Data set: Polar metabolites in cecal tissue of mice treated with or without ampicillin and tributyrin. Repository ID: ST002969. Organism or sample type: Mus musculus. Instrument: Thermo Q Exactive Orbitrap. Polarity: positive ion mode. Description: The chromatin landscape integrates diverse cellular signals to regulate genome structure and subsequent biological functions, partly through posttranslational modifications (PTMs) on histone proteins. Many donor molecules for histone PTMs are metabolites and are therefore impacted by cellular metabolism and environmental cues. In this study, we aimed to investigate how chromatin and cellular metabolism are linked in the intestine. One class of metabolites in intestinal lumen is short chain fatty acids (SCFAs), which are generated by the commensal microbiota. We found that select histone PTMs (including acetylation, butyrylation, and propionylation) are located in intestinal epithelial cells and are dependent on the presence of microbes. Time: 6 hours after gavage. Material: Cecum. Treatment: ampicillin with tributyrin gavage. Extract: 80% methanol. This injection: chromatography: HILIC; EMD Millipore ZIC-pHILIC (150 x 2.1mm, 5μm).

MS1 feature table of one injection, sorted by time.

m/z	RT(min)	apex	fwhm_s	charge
468.891	19.12	2.4e5	17	1
654.830	19.12	2.3e5	17	1
440.896	19.12	1.9e5	19	1
470.870	19.12	1.9e5	17	1
592.829	19.12	1.9e5	17	1
716.830	19.12	1.8e5	15	1
526.883	19.12	1.6e5	17	1
478.873	19.12	1.6e5	17	1
676.812	19.12	1.4e5	17	1
530.829	19.12	1.4e5	17	1
536.878	19.12	1.3e5	19	1
616.853	19.12	1.3e5	17	1
492.852	19.12	1.3e5	19	1
544.844	19.12	1.2e5	15	1
574.855	19.12	1.2e5	17	1
554.852	19.12	1.2e5	17	1
552.810	19.12	1.1e5	17	1
516.850	19.12	1.0e5	17	-
800.813	19.12	1.0e5	17	1
738.813	19.12	9.1e4	19	1
614.811	19.12	9.1e4	17	1
576.834	19.12	9.0e4	17	-
638.835	19.12	8.8e4	15	1
546.860	19.12	8.2e4	17	1
698.794	19.12	8.2e4	17	-
438.880	19.15	2.4e5	22	1
191.102	19.18	3.2e5	23	-
72.979	19.18	2.7e5	23	-
164.930	19.18	1.7e5	26	-
231.069	19.18	1.2e5	19	-
115.086	19.18	1.0e5	139	-
234.077	19.21	8.9e5	46	-
191.077	19.21	6.3e5	17	1
169.095	19.21	4.5e5	15	-
129.102	19.21	1.9e5	15	-
56.050	19.21	1.5e5	154	-
259.064	19.21	1.4e5	17	-
101.107	19.21	1.3e5	23	-
90.094	19.21	1.1e5	15	-
148.110	19.21	9.0e4	15	-
155.127	19.24	8.7e5	17	-
137.103	19.24	1.9e5	13	-
189.135	19.28	3.4e5	17	1
70.065	19.28	1.4e5	13	-
132.077	19.34	3.6e5	17	-
158.092	19.47	1.5e5	31	-
126.055	19.47	8.4e4	66	-
150.058	19.50	8.1e4	13	-
114.091	19.53	4.2e5	72	-
72.979	19.53	2.8e5	15	-
176.116	19.60	9.6e5	29	1
132.077	19.60	5.3e5	15	-
349.230	19.60	3.3e5	15	-
70.065	19.60	3.2e5	21	-
128.070	19.60	2.5e5	50	-
56.050	19.60	1.3e5	275	-
184.130	19.60	1.1e5	27	-
359.239	19.60	9.6e4	12	-
386.207	19.63	5.2e5	21	1
219.109	19.63	5.1e5	23	-
184.124	19.63	3.8e5	25	-
197.101	19.63	3.7e5	31	-
144.982	19.63	3.2e5	83	-
219.083	19.63	2.7e5	17	-
184.073	19.63	2.1e5	70	-
130.097	19.63	1.9e5	35	-
218.186	19.63	8.9e4	46	-
229.117	19.63	7.9e4	21	-
132.102	19.66	3.0e5	390	-
213.075	19.69	1.5e5	23	-
598.068	19.70	1.2e5	17	1
603.024	19.70	7.8e4	17	1
252.163	19.72	4.3e5	15	2
194.085	19.72	4.3e5	450	-
139.098	19.72	2.4e5	94	-
325.161	19.72	1.0e5	19	-
167.093	19.76	5.5e5	529	-
72.979	19.76	2.8e5	17	-
308.091	19.76	1.8e5	68	-
247.140	19.82	8.6e4	21	-
89.071	19.85	8.0e4	8	-
150.112	19.89	1.5e5	724	-
118.061	19.92	1.3e5	35	-
104.107	19.95	3.2e5	24	-
60.056	19.95	1.5e5	71	-
83.060	20.05	2.5e5	377	-
184.920	20.05	8.8e4	124	-
130.086	20.15	2.4e5	44	-
139.098	20.15	2.2e5	44	1
164.930	20.15	2.1e5	150	-
128.070	20.15	2.0e5	421	-
180.904	20.18	1.4e5	180	-
72.081	20.31	7.8e5	93	-
89.107	20.31	6.1e5	81	1
72.979	20.38	9.4e4	10	-
132.077	20.41	7.2e5	99	1
250.051	20.44	6.7e5	349	-
100.076	20.51	5.1e5	45	-
142.948	20.51	2.9e5	228	-
130.086	20.87	2.2e5	34	-
